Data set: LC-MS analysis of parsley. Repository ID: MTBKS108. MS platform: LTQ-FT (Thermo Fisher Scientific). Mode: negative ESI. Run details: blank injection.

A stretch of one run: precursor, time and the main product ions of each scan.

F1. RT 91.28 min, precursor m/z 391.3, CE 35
327.3 = 18.65
337.2 = 14.49
345.3 = 100.00
373.3 = 52.15
374.2 = 10.29

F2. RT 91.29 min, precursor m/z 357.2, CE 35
187.1 = 4.06
215.2 = 5.17
285.2 = 6.84
299.2 = 4.56
310.9 = 4.57
315.3 = 4.21
323.3 = 9.77
339.3 = 100.00
341.4 = 16.56

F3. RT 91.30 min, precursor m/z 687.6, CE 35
471.1 = 5.71
560.4 = 4.87
581.1 = 28.00
586.5 = 7.13
587.5 = 4.23
606.6 = 6.49
620.3 = 4.81
622.0 = 12.78
623.0 = 6.07
634.3 = 4.17
642.2 = 8.89
642.8 = 100.00
644.2 = 14.31
651.9 = 4.52
670.8 = 36.50
671.6 = 10.13
673.3 = 5.55
679.3 = 16.88

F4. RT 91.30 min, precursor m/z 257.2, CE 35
115.3 = 4.90
132.1 = 10.69
137.1 = 9.45
153.0 = 7.87
157.2 = 6.05
177.3 = 15.89
181.0 = 6.95
195.2 = 28.78
197.2 = 5.88
211.3 = 77.15
213.2 = 34.16
214.8 = 5.65
219.8 = 6.22
229.4 = 7.87
237.0 = 8.43
239.2 = 100.00
240.0 = 27.56
241.1 = 35.77

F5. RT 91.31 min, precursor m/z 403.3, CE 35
341.4 = 24.79
359.1 = 10.28
361.0 = 7.14
387.3 = 100.00
389.5 = 7.61

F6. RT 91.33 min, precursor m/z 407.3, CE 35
343.3 = 8.71
389.4 = 100.00

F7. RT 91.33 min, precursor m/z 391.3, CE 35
327.3 = 21.15
337.3 = 8.36
345.2 = 100.00
373.3 = 40.70
374.4 = 4.47

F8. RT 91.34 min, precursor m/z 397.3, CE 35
251.2 = 9.96
253.1 = 5.79
260.9 = 5.26
285.7 = 4.93
293.4 = 10.53
313.3 = 6.74
325.4 = 18.95
329.1 = 25.95
335.5 = 10.53
339.5 = 4.03
343.5 = 48.32
351.4 = 7.49
353.0 = 9.47
355.3 = 5.11
361.3 = 5.88
379.0 = 100.00
380.0 = 36.25
391.0 = 8.69
396.9 = 7.84

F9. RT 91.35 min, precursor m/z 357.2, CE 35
229.2 = 5.83
257.2 = 6.41
269.2 = 4.82
271.3 = 7.60
285.3 = 7.37
299.3 = 5.16
323.3 = 7.40
339.3 = 100.00
341.3 = 15.58

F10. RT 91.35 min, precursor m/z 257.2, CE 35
146.0 = 5.08
178.9 = 4.34
183.1 = 4.28
195.0 = 6.71
199.2 = 9.39
211.2 = 76.51
212.9 = 15.58
221.0 = 25.15
222.1 = 6.25
229.2 = 6.32
239.2 = 100.00
240.1 = 9.11
241.3 = 9.94

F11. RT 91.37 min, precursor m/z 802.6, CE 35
717.2 = 4.27
742.6 = 100.00
785.8 = 5.04

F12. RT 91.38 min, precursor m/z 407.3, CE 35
343.4 = 11.46
389.3 = 100.00

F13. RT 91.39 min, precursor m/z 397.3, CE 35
130.9 = 10.52
195.0 = 8.24
231.1 = 7.30
243.0 = 4.60
285.0 = 4.35
307.5 = 9.74
308.2 = 4.08
311.4 = 22.61
313.4 = 9.29
322.9 = 4.47
325.6 = 13.81
329.1 = 12.26
333.6 = 5.67
334.2 = 9.30
335.4 = 23.73
337.5 = 7.37
339.3 = 6.56
343.4 = 79.39
351.4 = 18.51
353.2 = 53.96
359.5 = 8.37
361.4 = 42.26
367.4 = 9.87
377.4 = 8.62
378.9 = 100.00
379.7 = 64.06

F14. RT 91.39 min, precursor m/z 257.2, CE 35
143.1 = 14.16
158.7 = 11.15
187.4 = 14.00
194.9 = 8.50
195.7 = 34.69
199.0 = 23.61
211.2 = 92.48
213.3 = 35.25
221.2 = 10.93
239.1 = 100.00
240.1 = 6.15
241.1 = 23.03
243.0 = 9.56
257.1 = 7.48

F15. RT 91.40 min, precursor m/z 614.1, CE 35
223.2 = 6.95
266.2 = 17.68
267.4 = 13.45
282.6 = 6.20
342.5 = 19.81
402.6 = 20.86
410.2 = 8.59
461.3 = 34.13
467.5 = 25.88
514.1 = 47.88
525.6 = 30.05
529.2 = 30.10
546.0 = 30.42
556.5 = 11.04
568.1 = 48.63
569.4 = 7.46
576.1 = 7.04
592.8 = 12.16
594.0 = 18.30
595.5 = 100.00
596.6 = 93.51
597.2 = 58.74
598.9 = 15.41
601.1 = 11.55
614.3 = 78.03

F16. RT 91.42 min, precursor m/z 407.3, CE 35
343.4 = 10.07
389.4 = 100.00

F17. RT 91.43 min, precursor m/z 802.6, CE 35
742.6 = 100.00
756.3 = 6.73
793.9 = 4.53

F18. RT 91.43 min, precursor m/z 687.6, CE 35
325.2 = 4.11
559.5 = 6.23
560.4 = 5.51
641.6 = 100.00
642.3 = 4.62
669.1 = 14.99
669.9 = 10.85
678.2 = 8.67

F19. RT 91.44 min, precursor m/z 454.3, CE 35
408.3 = 100.00
435.9 = 7.08

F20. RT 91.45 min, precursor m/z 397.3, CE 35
131.1 = 4.05
146.2 = 4.54
167.0 = 4.57
194.9 = 17.59
249.3 = 4.40
251.1 = 13.32
265.2 = 4.94
309.1 = 6.82
312.1 = 6.56
325.5 = 5.15
335.2 = 8.67
338.9 = 9.41
343.4 = 100.00
351.2 = 10.58
353.2 = 19.63
379.0 = 84.77
380.0 = 32.37

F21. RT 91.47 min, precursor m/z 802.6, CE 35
742.6 = 100.00
755.7 = 4.04

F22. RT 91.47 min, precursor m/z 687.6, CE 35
540.1 = 4.60
559.3 = 5.86
560.3 = 4.16
625.6 = 4.37
641.7 = 100.00
669.7 = 10.16

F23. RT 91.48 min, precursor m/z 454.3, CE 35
407.4 = 9.20
408.4 = 100.00
436.2 = 5.80

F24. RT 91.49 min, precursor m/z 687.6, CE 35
217.3 = 4.24
343.0 = 7.53
438.2 = 7.64
581.2 = 20.43
620.9 = 4.01
623.9 = 4.05
627.2 = 7.35
631.9 = 5.93
642.7 = 100.00
644.2 = 4.94
648.4 = 6.90
657.0 = 4.23
659.2 = 5.53
666.1 = 4.04
670.5 = 19.19
672.1 = 5.34
679.1 = 5.63

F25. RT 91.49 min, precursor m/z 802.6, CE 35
680.1 = 5.30
691.2 = 4.28
722.7 = 6.88
742.8 = 31.30
743.7 = 100.00
785.5 = 35.16
795.5 = 7.78
796.3 = 13.42

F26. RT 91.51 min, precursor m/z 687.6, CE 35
573.0 = 5.01
580.4 = 4.02
640.6 = 4.30
641.8 = 100.00
643.2 = 4.97
669.2 = 7.62
678.7 = 9.39

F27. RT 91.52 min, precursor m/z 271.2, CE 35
199.2 = 4.14
215.1 = 5.97
225.2 = 100.00
227.1 = 19.57
235.3 = 20.68
243.2 = 5.74
248.6 = 6.85
253.2 = 73.05

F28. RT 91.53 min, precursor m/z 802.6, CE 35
739.0 = 5.36
742.4 = 22.40
743.5 = 100.00
785.9 = 5.17

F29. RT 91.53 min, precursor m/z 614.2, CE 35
238.3 = 10.36
263.8 = 20.50
271.5 = 3.87
280.2 = 13.20
297.8 = 15.50
351.3 = 28.47
361.1 = 21.70
378.1 = 4.05
385.0 = 4.13
389.6 = 6.63
395.4 = 4.58
402.1 = 6.92
413.6 = 6.21
437.5 = 13.26
511.2 = 3.60
519.0 = 13.44
532.4 = 4.96
538.3 = 6.18
567.4 = 35.96
568.0 = 27.78
570.3 = 11.35
572.2 = 20.00
575.3 = 7.57
590.8 = 8.36
595.3 = 37.43
596.1 = 75.78
605.2 = 18.87
614.5 = 100.00

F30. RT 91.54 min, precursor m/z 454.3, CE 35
408.2 = 100.00
435.9 = 8.06

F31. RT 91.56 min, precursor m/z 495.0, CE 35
431.1 = 100.00
477.4 = 4.90

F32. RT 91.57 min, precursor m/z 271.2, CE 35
183.1 = 5.04
199.2 = 4.05
225.2 = 74.76
227.1 = 18.29
235.1 = 11.34
253.2 = 100.00

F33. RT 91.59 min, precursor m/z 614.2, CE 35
257.5 = 15.26
280.2 = 36.04
318.0 = 20.59
330.4 = 44.60
345.2 = 30.13
365.2 = 31.42
433.4 = 10.22
485.6 = 13.59
488.6 = 13.20
525.4 = 47.58
529.7 = 78.86
533.9 = 59.23
545.1 = 21.01
550.1 = 76.03
551.7 = 20.37
567.8 = 15.89
568.8 = 28.52
570.1 = 31.49
578.3 = 26.71
585.8 = 37.82
593.5 = 31.76
595.5 = 58.40
596.7 = 100.00
597.4 = 21.04
608.5 = 15.60
609.6 = 27.44
612.2 = 12.06
613.8 = 51.56

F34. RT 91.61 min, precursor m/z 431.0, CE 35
159.9 = 7.90
169.0 = 100.00
231.1 = 7.06
281.1 = 76.56
283.1 = 4.05
329.2 = 5.00
335.1 = 6.68
340.3 = 10.55
342.5 = 15.53
355.3 = 4.26
363.1 = 6.11
377.2 = 5.31
385.2 = 12.21
386.6 = 17.70
387.4 = 4.66
395.3 = 13.50
409.3 = 6.43
412.5 = 34.77
413.2 = 66.06
430.8 = 4.35

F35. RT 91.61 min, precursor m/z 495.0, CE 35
431.1 = 100.00
477.3 = 5.45

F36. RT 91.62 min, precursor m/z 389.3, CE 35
371.3 = 100.00
372.3 = 12.25
373.3 = 14.66

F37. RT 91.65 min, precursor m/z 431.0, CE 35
169.0 = 100.00
231.0 = 5.97
235.1 = 7.20
239.1 = 11.73
250.3 = 7.81
255.1 = 5.11
257.3 = 14.79
263.5 = 5.43
281.1 = 77.54
299.3 = 6.44
323.4 = 4.76
337.4 = 5.86
339.3 = 17.02
340.2 = 35.45
342.9 = 8.55
357.3 = 11.51
362.3 = 9.59
369.3 = 5.65
373.2 = 6.82
375.3 = 12.46
377.0 = 4.51
384.9 = 26.98
386.5 = 5.99
387.4 = 22.83
412.5 = 23.19
413.2 = 80.08
414.4 = 12.61
431.0 = 6.15

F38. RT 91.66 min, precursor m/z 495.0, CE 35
431.1 = 100.00

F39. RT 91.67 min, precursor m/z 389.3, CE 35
371.3 = 100.00
372.3 = 14.20
373.3 = 14.64

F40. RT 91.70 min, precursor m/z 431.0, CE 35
149.3 = 4.46
169.0 = 62.16
230.2 = 8.01
233.4 = 7.12
236.2 = 4.23
257.2 = 7.19
268.2 = 4.58
273.0 = 4.16
281.1 = 100.00
296.4 = 4.05
317.2 = 15.34
326.3 = 14.67
339.3 = 11.01
340.5 = 16.14
341.5 = 11.61
342.4 = 30.25
368.5 = 8.68
369.5 = 5.10
374.5 = 12.82
377.1 = 4.85
387.0 = 7.45
389.1 = 4.14
411.1 = 8.77
412.3 = 44.95
413.1 = 81.74
414.0 = 14.14
415.2 = 10.77
431.2 = 14.07

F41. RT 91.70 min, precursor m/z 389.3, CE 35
343.3 = 5.05
371.3 = 100.00
372.3 = 14.77
373.4 = 12.73

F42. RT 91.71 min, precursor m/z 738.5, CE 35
279.4 = 100.00
338.9 = 5.28
393.5 = 5.41
402.3 = 4.31
469.2 = 8.27
504.2 = 7.64
607.3 = 8.10
638.5 = 4.76
670.2 = 7.95
680.6 = 6.48
681.9 = 5.55
692.1 = 6.41
693.1 = 20.68
694.9 = 23.05
716.3 = 20.09
720.2 = 33.30
721.0 = 23.68
723.3 = 5.87
731.3 = 4.47
738.6 = 18.57

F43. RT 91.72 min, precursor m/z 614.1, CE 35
311.3 = 14.22
351.1 = 21.97
369.5 = 15.91
413.6 = 18.62
430.2 = 24.35
439.4 = 14.20
467.4 = 15.59
501.2 = 28.27
523.4 = 25.56
534.1 = 12.81
539.5 = 13.40
548.0 = 22.86
549.5 = 16.52
551.7 = 36.18
553.5 = 27.73
555.3 = 54.39
557.2 = 23.72
567.2 = 33.01
568.0 = 51.03
569.5 = 40.84
570.9 = 11.57
576.3 = 15.45
578.2 = 16.69
595.5 = 66.11
596.4 = 100.00
597.5 = 22.33
598.1 = 59.08
604.4 = 12.04

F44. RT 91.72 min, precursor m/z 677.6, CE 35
275.1 = 11.07
277.1 = 16.98
313.7 = 12.28
347.3 = 15.99
347.9 = 43.68
353.4 = 39.40
369.3 = 17.90
410.9 = 25.17
436.3 = 35.06
443.2 = 11.47
478.3 = 14.50
503.3 = 17.14
529.3 = 15.28
583.4 = 13.28
593.2 = 28.69
594.4 = 39.58
599.0 = 16.05
609.3 = 15.75
613.4 = 30.37
631.4 = 38.33
633.2 = 18.37
634.0 = 13.59
641.8 = 43.26
658.2 = 20.19
658.9 = 39.89
659.7 = 100.00
660.4 = 54.10
668.1 = 55.91

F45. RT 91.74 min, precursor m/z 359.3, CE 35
341.3 = 100.00

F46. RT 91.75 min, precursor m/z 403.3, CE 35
131.2 = 9.27
137.0 = 4.18
147.1 = 4.77
247.0 = 5.50
287.2 = 4.86
289.1 = 30.05
311.3 = 12.51
335.6 = 23.85
339.3 = 100.00
340.9 = 10.67
343.3 = 8.27
351.3 = 4.77
355.3 = 6.12
357.2 = 63.23
359.3 = 9.36
367.0 = 21.45
369.3 = 9.07
375.7 = 8.94
383.2 = 8.86
385.2 = 97.61
386.1 = 7.26
387.5 = 69.34

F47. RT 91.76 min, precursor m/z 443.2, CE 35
175.0 = 4.07
175.8 = 5.83
275.3 = 9.35
295.4 = 6.40
297.3 = 4.27
313.4 = 8.70
327.2 = 7.95
347.4 = 4.71
353.4 = 34.01
363.1 = 6.41
369.5 = 7.03
375.1 = 5.82
383.4 = 7.70
387.4 = 100.00
388.6 = 7.83
389.6 = 18.44
397.2 = 13.73
399.4 = 18.60
403.0 = 4.20
407.4 = 23.21
425.2 = 37.45
426.0 = 9.58

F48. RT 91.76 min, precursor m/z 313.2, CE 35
115.0 = 4.56
213.2 = 10.70
235.3 = 4.40
251.3 = 43.04
253.3 = 32.32
267.3 = 10.03
269.4 = 6.32
270.1 = 5.44
294.4 = 14.71
295.2 = 100.00

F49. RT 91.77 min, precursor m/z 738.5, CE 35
277.1 = 7.35
279.4 = 100.00
458.2 = 18.87
476.4 = 10.26
482.4 = 4.41
631.4 = 8.06
634.2 = 6.52
692.2 = 9.64
694.2 = 5.07
702.2 = 7.35
720.3 = 27.49
721.0 = 22.64
731.4 = 4.72
738.7 = 17.42

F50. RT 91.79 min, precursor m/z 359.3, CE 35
341.3 = 100.00

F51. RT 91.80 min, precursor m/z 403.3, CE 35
148.8 = 22.73
152.9 = 9.36
177.1 = 4.57
239.4 = 13.17
241.2 = 5.11
247.1 = 10.06
256.4 = 4.91
295.2 = 7.67
295.9 = 4.54
307.0 = 7.13
317.1 = 5.72
339.2 = 86.96
341.3 = 21.19
348.2 = 4.64
357.3 = 36.43
359.4 = 14.90
366.0 = 6.97
367.1 = 6.21
371.5 = 7.68
383.5 = 8.59
384.6 = 43.53
385.3 = 100.00
387.5 = 60.64
403.2 = 8.01
